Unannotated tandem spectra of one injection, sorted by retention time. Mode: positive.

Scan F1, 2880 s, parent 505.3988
497.745:5 488.588:8 487.557:100 473.693:7 461.444:6 449.349:5 447.496:10 446.467:5 445.463:14 432.283:5 431.440:7 417.078:8 407.432:2 405.347:3 397.448:2 379.305:3 357.371:2 345.356:5 336.169:5 322.260:5 307.363:2 289.284:6 283.198:3 209.104:4 207.235:2 193.193:2 189.115:3 119.034:3

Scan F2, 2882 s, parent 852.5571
838.896:3 835.764:4 834.716:43 820.616:3 818.734:9 816.766:5 795.440:3 794.816:3 794.176:4 792.601:4 766.650:8 765.545:100 758.920:3 756.491:3 740.597:2 723.581:3 674.637:2 667.693:6 648.522:4 615.698:3 597.705:4 534.583:3 476.531:3 451.308:2 437.412:2 311.305:3 297.318:3 184.169:8

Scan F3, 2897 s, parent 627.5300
610.540:4 609.516:8 571.579:4 569.411:4 394.377:2 370.406:2 345.327:2 344.240:3 341.991:5 341.301:68 340.318:100 339.318:57 314.932:8 314.330:94 271.190:4 270.316:7 269.147:5 204.095:3 203.193:5

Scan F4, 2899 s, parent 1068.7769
283.263:100 255.231:49 227.200:95 111.044:2 99.044:3 95.085:2

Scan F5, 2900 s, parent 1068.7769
1051.754:27 587.590:2 543.523:3 415.255:3 359.367:2 327.317:3 284.170:2 283.253:100 255.212:29 227.149:35

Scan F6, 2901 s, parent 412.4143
395.390:43 394.478:100 393.461:4 382.418:3 377.435:95 376.694:5 370.450:3 366.422:2 359.412:12 356.417:4 352.410:3 301.234:7 298.367:3 167.116:12 139.164:3 123.089:7 111.067:4

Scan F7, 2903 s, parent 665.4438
657.030:8 648.594:18 647.627:42 646.955:9 630.650:9 629.744:5 621.495:3 620.466:3 610.452:3 609.444:90 608.483:13 607.412:65 605.616:14 591.590:7 590.553:3 589.618:6 577.499:3 553.473:17 552.514:7 551.368:4 541.551:100 540.609:64 534.901:3 527.460:4 499.509:3 340.375:4 327.233:5 183.994:7

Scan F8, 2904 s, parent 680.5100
424.324:2 423.321:4 341.323:7 340.320:9 186.077:13 185.076:28 184.073:100 140.143:4

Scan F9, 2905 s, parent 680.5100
663.608:3 662.634:4 607.494:3 424.364:14 423.387:35 341.362:4 340.352:15 186.051:11 185.088:32 184.090:100

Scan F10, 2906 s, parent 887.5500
870.908:3 869.823:9 855.671:16 829.653:3 627.624:100 626.650:27 625.648:17 370.337:2 344.301:3 339.381:4

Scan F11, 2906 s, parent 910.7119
650.510:12 649.506:8 648.501:5 628.525:10 627.524:5 626.520:5 341.295:4 340.292:6 339.290:4 286.026:5 285.023:43 284.022:36 283.018:100 265.007:4 184.072:3

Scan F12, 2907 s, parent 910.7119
893.716:6 892.722:6 852.826:2 668.621:3 667.738:3 651.607:14 650.684:100 649.631:45 648.587:43 647.636:8 628.614:6 627.684:6 626.575:3 285.099:9 284.011:6 283.008:15

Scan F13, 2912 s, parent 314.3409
297.178:3 296.322:100

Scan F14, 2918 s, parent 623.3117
606.344:100 605.719:20 604.773:10 567.425:18 321.978:29 267.212:44 249.200:3

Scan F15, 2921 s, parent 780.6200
283.263:7 255.231:100 227.200:99 199.169:6 186.077:6 185.077:19 184.073:90 125.000:3

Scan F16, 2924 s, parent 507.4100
498.934:3 490.311:7 489.528:100 477.493:5 471.494:8 461.561:6 451.257:5 449.448:5 448.451:12 447.490:9 435.480:3 433.521:2 253.108:2 251.157:2 225.048:3

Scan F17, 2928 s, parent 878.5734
861.724:75 860.742:99 844.606:37 843.758:35 825.807:20 825.099:25 821.951:16 820.831:30 815.059:24 791.703:100 791.000:21 778.447:17 766.713:21 764.695:16 737.144:23 679.647:23 625.656:21 623.618:30 620.080:20 618.674:30 578.516:18 574.462:21 566.777:17 536.618:17 533.761:19 348.151:19 287.045:37 283.230:17

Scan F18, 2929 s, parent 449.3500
433.181:6 431.520:97 430.503:8 419.501:3 405.426:3 403.443:4 391.483:22 361.361:3 351.421:3 309.245:37 308.233:27 307.271:9 291.211:96 290.248:100 289.323:34 251.305:3 151.068:4 149.997:4 149.124:6 143.120:11 142.139:57 141.168:77 123.115:4 109.131:4 100.111:12 99.079:19 86.082:9 85.117:17

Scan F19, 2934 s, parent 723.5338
723.538:4 664.467:43 541.475:2 540.474:100 518.492:3 500.482:2 184.073:5 146.982:14

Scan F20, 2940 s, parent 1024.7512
283.263:100 255.232:73 227.200:97 155.070:3 133.086:2 111.044:3 99.044:3

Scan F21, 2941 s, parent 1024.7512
1007.959:22 1007.297:6 531.507:2 515.438:2 487.496:2 415.254:2 309.362:3 287.255:2 283.255:100 255.258:53 227.203:42

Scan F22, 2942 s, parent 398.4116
380.388:70 370.332:5 368.388:14 356.388:100 352.359:3 338.377:46 312.362:4 299.258:2 213.054:3 111.117:4 109.101:3 97.101:6

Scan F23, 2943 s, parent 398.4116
389.754:2 381.341:17 380.450:100 370.443:10 366.426:2 356.425:47 342.400:4 340.362:2 338.383:16 324.381:5 299.172:17

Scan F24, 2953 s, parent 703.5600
685.635:22 684.604:3 644.612:2 643.663:2 309.354:2 185.995:12 184.996:29 184.003:100

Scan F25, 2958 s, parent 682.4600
673.669:4 665.609:14 664.576:34 650.427:4 648.582:12 647.659:6 639.651:5 637.648:3 629.167:3 627.694:4 626.481:100 625.539:13 624.612:14 622.589:7 608.685:4 606.655:5 584.557:4 570.391:14 565.623:4 558.626:9 541.779:7 523.626:3 424.452:4 416.303:6 398.294:4 342.189:6 341.346:5 325.379:3

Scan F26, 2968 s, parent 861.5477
844.666:26 843.690:95 829.821:21 825.775:10 802.625:15 801.718:22 776.643:86 774.720:11 761.826:10 723.609:17 716.210:6 676.690:40 675.688:18 659.583:11 652.697:10 651.974:9 628.791:14 619.667:12 605.473:11 601.661:100 575.280:11 555.523:9 526.522:7 523.292:31 505.230:13 475.395:8 345.256:12 299.072:8

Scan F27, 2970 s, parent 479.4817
479.486:64 462.430:14 461.508:100 449.512:36 443.497:75 435.488:21 419.448:15 417.489:14 317.350:13 277.296:13 275.298:12 249.239:10 235.221:15 233.209:22 221.199:12 207.161:19 193.146:62 191.160:18 179.142:31 165.121:38 153.113:20 151.089:73 139.102:26 137.061:31 125.066:41 123.087:45 111.075:28 109.039:36

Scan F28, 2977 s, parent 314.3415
297.371:4 296.346:100

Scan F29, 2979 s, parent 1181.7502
1150.661:52 1148.011:15 1138.188:40 1129.419:17 1095.576:31 1086.986:42 1070.020:13 1065.072:38 1034.150:42 1024.826:17 972.851:12 963.878:35 957.642:25 902.856:16 874.846:100 873.829:46 869.734:18 860.866:16 813.659:14 727.863:13 718.642:13 699.908:21 653.994:12 623.786:32 548.367:23 539.206:15 531.462:31 438.358:22

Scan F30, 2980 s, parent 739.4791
721.708:12 720.951:4 707.651:2 683.607:4 681.717:3 680.536:100 679.561:15 608.821:3 598.630:8 556.547:6 503.459:5 437.272:2 340.416:3 257.278:8 256.260:16 255.179:12 229.168:4 228.127:10 227.208:12 185.075:9 184.029:79

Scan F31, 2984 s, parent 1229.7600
1211.862:100 1200.061:23 1193.827:45 1171.630:54 1156.069:23 1101.816:45 1087.969:21 1027.160:23 980.881:20 973.129:32 945.654:29 938.822:43 936.886:25 917.108:37 909.715:40 893.866:24 883.559:28 877.073:47 855.630:32 816.916:20 809.653:30 789.172:35 785.498:42 651.749:25 623.128:39 605.690:23 512.479:20 331.241:21

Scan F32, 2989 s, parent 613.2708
596.925:3 596.227:100 594.829:5 358.104:4 357.127:3 356.111:3 340.040:20 327.329:14 239.211:31

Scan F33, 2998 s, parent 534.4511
526.150:11 517.509:33 516.599:100 515.817:15 506.656:4 504.546:4 502.652:18 499.367:4 498.500:14 489.520:4 487.674:12 479.568:4 478.530:7 474.539:6 472.555:4 461.511:4 458.694:4 447.517:7 419.508:6 418.485:4 371.363:3 366.700:3 322.319:3 318.344:3 309.246:5 308.364:8 280.342:3 251.256:3

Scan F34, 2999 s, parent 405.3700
387.415:19 377.401:3 294.198:6 293.274:100 167.077:4

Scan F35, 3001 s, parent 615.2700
598.190:100 596.892:5 342.040:10 341.090:3 340.068:3 329.369:4 328.337:18 327.294:16 241.207:8 240.199:6 239.197:23

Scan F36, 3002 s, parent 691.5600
186.077:12 185.076:27 184.073:100

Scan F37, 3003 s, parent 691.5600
673.671:23 672.676:4 567.616:2 186.028:13 185.043:32 184.060:100

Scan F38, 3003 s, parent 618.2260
618.224:100 520.581:6 461.899:2 461.373:3 421.414:3 309.278:4 293.171:2 244.103:2 200.896:3 196.133:2 186.086:2 166.903:2 140.164:2 109.101:5 104.107:3

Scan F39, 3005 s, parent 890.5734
873.869:2 872.631:6 858.725:54 818.721:2 624.626:100 623.594:21 267.166:4

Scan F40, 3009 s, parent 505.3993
488.492:7 487.470:100 477.481:3 473.465:6 463.756:3 461.443:4 459.400:11 449.460:5 447.484:6 445.546:3 431.469:3 429.491:3 417.384:6 407.340:4 393.339:5 389.378:6 376.780:5 372.990:4 361.381:4 335.342:4 333.313:5 324.297:4 313.315:3 297.248:3 284.188:3 283.109:4 209.194:5 191.128:4

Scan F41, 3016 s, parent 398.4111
381.354:20 380.433:100 368.453:13 366.298:6 363.389:6 356.400:2 353.349:2 352.370:3 342.232:5 338.406:5 328.400:12 300.353:3 299.167:18 296.329:2 216.244:2 199.053:5 128.117:6 127.045:10 109.934:2 109.102:4

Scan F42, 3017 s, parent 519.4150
503.294:7 502.499:16 501.545:100 491.689:4 489.518:2 483.574:11 477.534:4 475.555:4 474.575:2 473.484:7 463.291:21 461.508:11 459.496:8 445.654:3 445.032:3 443.486:2 435.671:2 433.432:3 419.403:3 417.260:3 379.390:2 377.371:4 367.406:2 363.401:2 355.348:2 281.233:4 179.168:3 151.112:3

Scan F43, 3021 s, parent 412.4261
396.254:3 395.384:58 394.377:100 382.463:4 377.414:33 371.369:3 367.420:6 359.374:4 356.441:7 353.377:3 342.416:21 338.330:5 326.377:3 325.179:3 310.309:4 301.182:27 299.369:5 241.130:2 167.059:3 123.072:3 111.073:2

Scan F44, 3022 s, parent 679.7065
340.357:31 185.076:16 184.073:100

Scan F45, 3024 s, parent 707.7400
651.415:4 187.081:4 186.077:28 185.076:35 184.073:100

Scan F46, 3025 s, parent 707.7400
690.698:4 689.715:9 652.583:5 651.531:20 649.685:3 647.752:4 595.528:3 355.322:2 354.390:100 187.021:2 186.009:13 184.994:18 184.009:39

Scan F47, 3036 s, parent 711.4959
652.466:48 580.638:3 529.474:3 528.474:100 506.492:3 488.481:2 184.073:3 146.981:17

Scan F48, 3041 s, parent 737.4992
720.633:3 719.612:5 679.616:2 678.617:4 677.559:4 596.559:100 595.657:8 552.561:8 184.002:11

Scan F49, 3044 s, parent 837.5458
778.602:11 752.516:26 725.472:3 704.766:3 693.443:34 654.613:19 654.369:7 652.534:9 611.551:2 569.451:46 547.467:15 482.905:2 347.277:2 302.345:2 239.794:2 228.203:7 227.200:16 207.998:8 185.076:13 184.073:100 146.981:35 137.107:4 123.117:2

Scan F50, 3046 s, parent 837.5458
820.869:2 819.823:10 807.744:2 805.677:4 803.888:2 779.616:2 778.726:28 777.785:8 763.831:3 753.396:2 752.609:100 750.606:7 739.687:2 706.697:3 705.934:2 701.617:6 693.675:2 654.639:4 652.681:95 651.623:9 582.794:2 497.522:2 227.289:4 184.119:3

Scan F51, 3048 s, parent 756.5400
738.615:5 698.728:5 697.709:13 696.621:4 680.607:4 669.538:2 186.049:8 185.062:25 184.083:100

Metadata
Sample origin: Homo sapiens
Instrument: LTQ Orbitrap Velos
Sample: treatment: icMERS-CoV infection; time: 36 h; method: lipidomics LC-MS/MS, HSST3 column, positive mode; material: primary lung fibroblasts
Title: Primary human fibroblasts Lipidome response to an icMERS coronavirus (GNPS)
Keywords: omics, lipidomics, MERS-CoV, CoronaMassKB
